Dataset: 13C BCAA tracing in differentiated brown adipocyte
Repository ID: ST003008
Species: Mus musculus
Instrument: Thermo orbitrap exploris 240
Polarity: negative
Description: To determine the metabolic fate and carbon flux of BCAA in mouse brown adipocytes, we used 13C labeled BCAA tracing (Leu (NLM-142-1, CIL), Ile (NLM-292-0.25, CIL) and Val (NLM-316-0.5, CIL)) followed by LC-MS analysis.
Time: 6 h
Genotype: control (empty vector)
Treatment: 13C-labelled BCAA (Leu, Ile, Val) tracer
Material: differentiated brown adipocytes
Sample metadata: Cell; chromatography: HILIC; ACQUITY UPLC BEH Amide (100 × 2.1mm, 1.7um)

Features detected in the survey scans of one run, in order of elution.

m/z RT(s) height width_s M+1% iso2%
171.1026 356 7.7e4 66 - -
187.0014 357 4.5e5 5 - -
210.9627 357 2.1e5 5 - -
688.7908 357 1.8e5 7 - -
337.0545 357 1.5e5 4 - -
267.0907 357 1.3e5 7 - -
170.9702 357 1.2e5 6 - -
786.7674 357 1.1e5 6 - -
854.7423 357 8.0e4 3 - -
884.7429 357 7.1e4 5 - -
214.0488 357 7.0e4 4 - -
686.8113 358 1.0e6 4 24 42
452.9016 358 8.9e5 4 9 32
550.8783 358 8.6e5 4 14 29
338.9287 358 8.5e5 3 - -
744.8533 358 7.3e5 3 - -
648.8555 358 6.9e5 4 19 44
784.7884 358 6.3e5 4 31 58
356.9406 358 5.9e5 3 - -
588.8343 358 5.7e5 6 15 46
436.9061 358 5.4e5 3 - -
454.9173 358 4.9e5 3 - -
746.8515 358 4.3e5 3 - -
434.9477 358 4.0e5 5 - -
882.7655 358 3.1e5 3 35 73
158.9701 358 3.0e5 7 - -
604.8654 358 2.9e5 3 - -
240.9523 358 2.7e5 3 - -
552.8946 358 2.5e5 3 - -
534.8836 358 2.1e5 3 - -
203.0742 358 2.1e5 5 - -
735.8003 358 1.9e5 3 - -
230.0436 358 1.9e5 3 - -
139.9756 358 1.8e5 5 - -
132.9464 358 1.8e5 3 - -
340.9269 358 1.8e5 4 - -
97.9773 358 1.7e5 3 - -
532.9249 358 1.6e5 3 - -
412.9567 358 1.3e5 5 - -
737.7846 358 1.2e5 3 - -
203.0869 358 1.2e5 4 - -
415.0192 358 1.2e5 3 - -
438.9042 358 1.1e5 3 - -
299.0026 358 1.1e5 8 - -
212.9574 358 1.0e5 5 - -
171.0066 358 9.9e4 5 - -
835.7616 358 9.6e4 3 - -
787.7703 358 9.3e4 3 - -
394.8954 358 9.2e4 4 - -
412.9073 358 7.7e4 3 - -
143.9704 358 7.1e4 4 - -
805.7539 358 7.0e4 4 - -
294.9031 359 7.6e5 8 8 25
490.8571 359 5.5e5 8 - -
336.9712 359 4.4e5 5 - -
202.0739 359 3.8e5 4 - -
202.0725 359 2.8e5 4 - -
238.9940 359 2.3e5 6 - -
354.9241 359 2.2e5 4 - -
159.9652 359 1.7e5 15 - -
137.9963 359 1.6e5 8 - -
606.8632 359 1.4e5 4 - -
234.0846 359 1.3e5 5 - -
160.9933 359 1.3e5 5 - -
746.8321 359 1.1e5 4 - -
788.7657 359 1.1e5 5 - -
690.7887 359 1.1e5 6 - -
265.0750 359 1.0e5 7 - -
314.9803 359 9.8e4 11 - -
132.0667 359 9.3e4 4 - -
216.0280 359 9.3e4 6 - -
392.8797 360 6.8e5 8 - -
182.0570 360 4.7e5 4 - -
394.8777 360 2.0e5 8 - -
492.8548 360 1.9e5 8 - -
147.0300 360 9.9e4 6 - -
141.0195 360 9.7e4 4 - -
114.9803 361 1.8e5 11 - -
590.8138 361 1.3e5 8 - -
350.8690 362 2.4e5 5 - -
394.8590 362 1.7e5 8 - -
492.8366 362 1.4e5 5 - -
448.8464 362 1.2e5 7 - -
160.9493 362 1.2e5 4 - -
530.7922 362 9.3e4 4 - -
252.8925 362 3.1e5 6 - -
135.0299 362 2.5e5 10 - -
236.8612 362 2.5e5 6 - -
334.8384 362 2.3e5 5 - -
432.8150 362 1.5e5 4 - -
296.8824 362 1.0e5 6 - -
171.0662 363 1.1e5 6 - -
292.0610 364 3.5e5 8 14 12
474.8831 364 6.9e4 8 - -
227.0674 365 3.7e5 7 14 9
162.9399 365 1.6e5 11 - -
334.8958 365 1.5e5 7 - -
376.9057 365 1.4e5 8 - -
318.8644 365 1.2e5 7 - -
416.8411 365 7.7e4 6 - -
236.9186 366 2.1e5 9 - -
193.0717 366 1.4e5 3 - -
220.8872 366 9.6e4 9 - -
278.9292 367 2.3e5 9 8 16
167.0210 367 2.8e5 3 - -
515.1025 368 1.9e5 4 22 20
360.9317 369 1.3e5 10 - -
318.9218 369 1.2e5 11 - -
400.9244 369 7.6e4 11 - -
302.8904 369 7.5e4 10 - -
165.0404 370 4.9e5 3 - -
103.0037 371 1.9e5 7 12 13
262.9552 372 2.8e5 13 5 8
220.9446 372 1.8e5 12 - -
117.0194 372 1.1e5 27 10 -
278.9865 372 8.1e4 13 - -
442.9351 372 7.9e4 11 - -
120.0294 373 4.0e5 22 10 -
76.0395 373 8.6e4 23 - -
360.9891 373 1.1e5 10 - -
166.0621 373 9.7e4 6 - -
143.9914 374 2.4e5 11 - -
172.0251 374 2.1e5 3 10 -
466.9538 374 8.9e4 8 - -
251.0773 374 8.8e4 6 - -
442.9925 374 7.5e4 8 - -
344.9577 375 1.8e5 10 9 9
302.9478 375 1.4e5 10 - -
384.9504 375 1.1e5 8 - -
263.0126 376 2.2e5 8 7 -
387.0258 376 1.4e5 7 15 -
204.9706 376 1.4e5 8 - -
426.9611 376 1.3e5 8 - -
508.9645 376 7.7e4 8 - -
246.9812 377 3.2e5 8 - -
305.0232 377 2.6e5 8 - -
223.0281 377 2.2e5 4 - -
328.9845 377 2.1e5 7 9 -
345.0151 377 2.1e5 7 8 -
181.0094 377 1.6e5 9 - -
410.9871 377 1.6e5 7 10 -
286.9738 377 1.3e5 7 - -
368.9764 377 1.2e5 7 - -
101.9809 377 9.0e4 12 - -
450.9797 377 8.3e4 6 - -
427.0185 377 8.3e4 7 - -
492.9905 377 7.8e4 6 15 -
108.0121 378 3.7e5 3 - -
306.0403 378 3.7e5 4 12 -
163.0247 378 9.3e4 10 - -
394.0139 378 8.7e4 6 - -
328.0223 378 8.3e4 3 - -
190.0155 379 1.1e6 3 5 5
165.0404 379 9.3e5 7 - -
272.0187 379 2.7e5 5 7 -
148.0050 379 1.8e5 4 - -
403.0200 379 1.6e5 3 - -
205.9895 379 1.1e5 4 - -
295.9800 379 9.5e4 5 - -
344.9781 379 7.4e4 4 - -
75.0362 379 7.1e4 22 - -
281.9778 380 9.0e5 3 - -
370.0154 380 8.7e5 3 - -
361.1044 380 6.5e5 4 - -
518.1023 380 6.5e5 3 24 20
119.9761 380 5.6e5 3 - -
286.0604 380 5.3e5 4 - -
288.0760 380 3.9e5 3 - -
254.9882 380 3.7e5 3 - -
321.0174 380 3.7e5 3 - -
124.0074 380 3.3e5 3 - -
279.0068 380 2.8e5 3 - -
122.9758 380 2.1e5 3 - -
295.0243 380 2.0e5 3 - -
324.0248 380 2.0e5 3 - -
150.0421 380 1.8e5 7 - -
188.0023 380 1.8e5 5 - -
230.0081 380 1.6e5 5 - -
137.9867 380 1.3e5 3 - -
361.0093 380 1.3e5 3 - -
179.0380 380 1.3e5 24 - -
154.0622 380 1.2e5 4 - -
153.9816 380 1.1e5 3 - -
292.0835 380 1.1e5 3 - -
304.0710 380 9.7e4 3 - -
282.9773 380 9.1e4 3 - -
292.1040 380 8.8e4 2 - -
194.9861 380 8.7e4 4 - -
165.9710 380 8.3e4 3 - -
336.9914 380 7.7e4 3 - -
183.0636 380 7.5e4 6 - -
283.9743 380 7.5e4 3 - -
207.9377 380 7.4e4 3 - -
138.0422 380 7.3e4 7 - -
155.0018 381 6.4e5 6 3 -
311.0986 381 1.6e5 4 - -
371.1191 381 1.5e5 4 - -
312.0113 381 1.4e5 6 - -
165.0193 381 1.4e5 7 - -
130.0510 381 1.3e5 4 - -
354.0212 381 1.2e5 5 - -
253.0389 381 1.2e5 3 - -
347.0745 381 8.0e4 3 - -
190.0371 381 7.9e4 6 - -
249.0527 381 7.7e4 3 - -
181.0479 381 7.4e4 6 - -
377.9824 381 7.3e4 6 - -
311.9539 381 7.2e4 5 - -
118.0510 382 9.8e5 5 5 -
89.0437 382 6.0e5 5 8 -
315.0809 382 2.4e5 6 13 -
235.9536 382 2.3e5 4 - -
293.1760 382 1.3e5 8 23 -
133.0143 382 1.2e5 7 - -
240.0362 382 1.1e5 10 - -
278.0006 382 9.8e4 3 - -
246.0592 382 9.5e4 3 - -
330.0404 382 9.2e4 5 - -
288.0619 382 9.1e4 3 - -
197.0429 382 9.0e4 5 - -
154.9474 382 8.4e4 4 - -
398.1233 382 7.2e4 5 - -
172.9579 383 5.8e5 5 - -
305.0450 383 5.2e5 6 12 -
194.9059 383 3.9e5 4 - -
115.0037 383 2.5e5 3 - -
114.0197 383 2.1e5 3 - -
203.0285 383 2.0e5 3 - -
327.0464 383 2.0e5 3 - -
262.9553 383 1.5e5 3 - -
123.9021 383 1.4e5 7 - -
94.9806 383 1.4e5 26 - -
90.0470 383 1.2e5 3 - -
409.0490 383 1.1e5 3 - -
220.9446 383 8.4e4 3 - -
112.0153 383 7.5e4 7 - -
236.9529 383 7.3e4 4 - -
195.0510 383 6.5e5 5 - -
126.9050 383 1.0e5 12 - -
224.0228 384 9.5e5 3 - -
204.9706 384 2.8e5 3 - -
286.9738 384 2.3e5 4 - -
100.9856 384 7.4e4 3 - -
143.9914 385 8.9e5 8 - -
119.0171 385 8.4e5 3 - -
545.9729 385 5.3e5 3 - -
239.0774 385 5.0e5 4 - -
316.0504 385 4.2e5 3 - -
141.0265 385 3.9e5 6 - -
320.9971 385 1.8e5 8 - -
334.0499 386 1.0e6 3 - -
540.0778 386 8.4e5 3 - -
498.0557 386 7.6e5 3 - -
171.0275 386 7.3e5 5 - -
416.0524 386 6.9e5 4 - -
252.0466 386 6.3e5 5 - -
203.0740 386 5.7e5 3 - -
504.9712 386 3.7e5 6 38 -
770.9766 386 3.6e5 4 - -
565.9692 386 3.3e5 6 - -
606.9708 386 3.3e5 6 - -
729.9759 386 3.1e5 5 - -
639.9561 386 3.1e5 6 - -
662.0620 386 2.9e5 4 - -
142.9962 386 2.6e5 12 - -
402.9998 386 2.3e5 6 - -
331.0003 386 2.2e5 5 - -
116.9725 386 2.1e5 7 - -
82.0034 386 1.5e5 6 - -
127.9965 386 1.4e5 6 - -
248.9969 386 1.2e5 6 - -
750.9806 387 1.1e6 4 - -
791.9821 387 1.0e6 4 - -
604.0153 387 9.2e5 3 - -
553.0117 387 7.9e5 5 - -
762.9612 387 7.9e5 6 - -
862.0048 387 7.8e5 3 - -
575.4957 387 5.6e5 4 - -
696.9893 387 5.4e5 6 - -
203.0868 387 5.3e5 5 - -
635.9910 387 5.1e5 4 - -
580.0588 387 4.6e5 3 - -
203.0861 387 4.4e5 5 - -
751.4821 387 4.2e5 4 - -
669.4786 387 4.1e5 4 - -
76.2563 387 3.8e5 4 - -
628.4768 387 3.4e5 6 - -
96.7575 387 3.3e5 3 - -
676.9930 387 3.2e5 4 - -
860.9951 387 3.1e5 5 - -
554.4898 387 2.8e5 5 - -
822.9816 387 2.6e5 4 - -
658.9760 387 2.3e5 6 - -
413.0023 387 2.1e5 5 - -
478.9748 387 1.8e5 5 - -
560.9778 387 1.4e5 6 - -
740.9809 387 1.4e5 4 - -
100.0097 387 1.1e5 7 - -
698.4999 388 1.0e6 4 - -
553.9882 388 9.6e5 4 - -
594.9900 388 8.8e5 4 - -
844.9641 388 8.2e5 4 - -
832.9838 388 7.5e5 3 - -
727.5207 388 7.5e5 3 - -
619.0196 388 7.3e5 4 - -
739.5014 388 6.8e5 3 119 -
803.9631 388 6.5e5 4 61 -
512.9867 388 6.3e5 5 - -
873.9853 388 6.2e5 3 81 -
885.9660 388 6.1e5 3 - -
821.5046 388 5.7e5 3 100 -
645.5178 388 5.4e5 3 - -
792.4839 388 4.5e5 4 - -
635.0147 388 4.4e5 4 - -
710.4811 388 4.3e5 3 - -
778.9921 388 4.2e5 4 - -
604.5151 388 3.1e5 4 - -
673.0282 388 2.3e5 4 - -
155.0326 388 2.1e5 5 - -
845.4661 388 1.8e5 6 - -
586.9747 388 7.2e5 6 41 -
614.9861 388 6.7e5 7 - -
680.9579 388 6.2e5 7 22 -
532.9830 388 5.5e5 9 - -
647.9718 388 4.1e5 6 - -
721.9595 388 3.5e5 5 44 -
468.0450 388 3.3e5 3 - -
802.9537 388 2.3e5 7 - -
546.4737 388 2.1e5 3 - -
688.9740 388 2.1e5 6 66 -
390.0003 388 2.0e5 4 - -
122.0224 389 7.9e5 8 - -
222.0361 389 5.3e5 4 - -
450.9797 389 5.2e5 13 - -
304.0392 389 5.1e5 3 - -
386.0417 389 5.1e5 3 - -
155.0018 390 8.5e5 5 - -
134.0473 390 6.8e5 3 - -
74.0247 390 4.4e5 3 - -
72.0091 390 4.1e5 3 - -
158.0434 390 3.6e5 4 - -
598.9548 390 3.5e5 7 - -
235.1816 390 2.6e5 3 - -
232.9791 390 2.2e5 3 - -
150.0420 390 1.6e5 3 - -
704.9191 390 1.4e5 3 - -
610.9353 390 1.3e5 3 - -
140.0331 390 1.2e5 3 - -
262.0285 390 1.1e5 3 - -
112.9856 391 9.7e5 17 - -
281.1079 391 7.1e5 8 - -
368.9764 391 4.2e5 18 - -
516.9516 391 2.5e5 8 - -
475.9503 391 8.1e4 6 - -
499.9114 391 8.1e4 5 - -
286.9738 392 3.2e5 12 7 -
204.9706 392 3.0e5 17 - -
434.9485 392 2.3e5 9 - -
622.9160 392 1.3e5 6 - -
270.9425 392 1.3e5 11 - -
521.1017 392 1.0e5 3 - -
540.9128 392 1.0e5 6 - -
220.1190 392 9.9e4 3 - -
556.9444 392 8.2e4 9 - -
646.8773 392 7.8e4 4 - -
352.9450 393 1.9e5 12 - -
100.9856 393 8.6e4 7 - -
165.0193 394 6.2e5 4 10 -
286.0603 394 2.3e5 3 - -
265.0831 395 2.8e5 4 - -
155.0018 396 6.3e5 6 - -
105.0104 397 1.3e5 10 - -
156.0279 398 4.8e5 4 - -
292.0163 398 3.1e5 6 - -
309.0400 398 2.3e5 4 13 -
94.9806 398 2.1e5 6 - -
75.0281 398 1.6e5 4 - -
193.0354 398 1.5e5 11 - -
196.9943 398 1.5e5 12 - -
154.9474 398 1.5e5 7 - -
521.1018 398 1.5e5 3 25 21
247.9900 398 1.2e5 4 - -
173.9574 398 1.0e5 11 - -
232.9247 398 9.7e4 7 - -
114.9363 398 9.3e4 7 - -
159.0023 398 8.0e4 3 - -
181.0480 398 7.8e4 17 - -
315.0809 398 6.9e4 16 - -
116.9286 398 2.1e5 24 - -
232.9791 398 1.4e5 7 - -
398.1778 398 7.8e4 7 - -
246.0593 398 7.5e4 12 - -
316.0610 398 7.0e4 3 - -
395.1780 398 7.0e4 5 - -
145.0139 399 6.9e5 4 - -
194.9059 399 4.8e5 13 - -
121.0885 399 4.1e5 10 - -
195.9059 399 7.3e4 21 - -
302.0730 400 2.8e5 5 - -
148.0239 400 1.3e5 2 - -
